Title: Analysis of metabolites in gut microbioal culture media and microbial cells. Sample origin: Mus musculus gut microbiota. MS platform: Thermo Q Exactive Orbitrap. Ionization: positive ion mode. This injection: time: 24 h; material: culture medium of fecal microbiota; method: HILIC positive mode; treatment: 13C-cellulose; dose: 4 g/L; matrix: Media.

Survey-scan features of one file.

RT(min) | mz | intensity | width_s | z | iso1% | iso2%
2.22 | 322.2119 | 9.0e5 | 6 | - | - | -
2.22 | 218.1019 | 8.9e5 | 20 | - | - | -
2.22 | 139.1117 | 8.9e5 | 30 | - | - | -
2.22 | 199.1692 | 8.8e5 | 17 | - | - | -
2.22 | 107.0858 | 8.7e5 | 27 | - | - | -
2.22 | 473.2207 | 8.3e5 | 6 | - | - | -
2.22 | 147.1167 | 8.2e5 | 19 | - | - | -
2.22 | 335.2212 | 7.4e5 | 17 | - | - | -
2.24 | 319.1901 | 4.8e6 | 9 | - | - | -
2.24 | 105.0703 | 4.2e6 | 9 | - | - | -
2.24 | 243.1827 | 3.7e6 | 10 | - | - | -
2.24 | 109.1015 | 3.5e6 | 10 | - | - | -
2.24 | 123.0806 | 3.2e6 | 10 | - | - | -
2.24 | 282.1810 | 2.9e6 | 9 | - | - | -
2.24 | 342.2481 | 2.7e6 | 7 | - | - | -
2.24 | 354.2017 | 2.7e6 | 9 | - | - | -
2.24 | 252.0719 | 2.5e6 | 6 | - | - | -
2.24 | 271.1648 | 2.4e6 | 10 | - | - | -
2.24 | 151.0753 | 2.3e6 | 11 | - | - | -
2.24 | 356.2644 | 2.3e6 | 10 | - | - | -
2.24 | 283.1172 | 2.2e6 | 10 | - | - | -
2.24 | 231.1121 | 2.0e6 | 6 | - | - | -
2.24 | 121.1013 | 1.9e6 | 13 | - | - | -
2.24 | 295.2113 | 1.8e6 | 6 | - | - | -
2.24 | 386.2738 | 1.8e6 | 6 | - | - | -
2.24 | 253.1793 | 1.7e6 | 11 | - | - | -
2.24 | 403.1745 | 1.7e6 | 7 | - | - | -
2.24 | 167.1066 | 1.6e6 | 23 | - | - | -
2.24 | 251.1637 | 1.5e6 | 10 | - | - | -
2.24 | 125.0962 | 1.5e6 | 11 | - | - | -
2.24 | 235.1687 | 1.3e6 | 17 | - | - | -
2.24 | 127.1119 | 1.3e6 | 11 | - | - | -
2.24 | 153.1273 | 1.2e6 | 23 | - | - | -
2.24 | 146.0633 | 1.2e6 | 10 | - | - | -
2.24 | 135.1168 | 1.2e6 | 13 | - | - | -
2.24 | 245.1853 | 1.1e6 | 6 | - | - | -
2.24 | 485.3574 | 1.1e6 | 7 | - | - | -
2.24 | 213.1483 | 1.1e6 | 19 | - | - | -
2.24 | 205.0858 | 1.1e6 | 7 | - | - | -
2.24 | 137.0960 | 1.1e6 | 26 | - | - | -
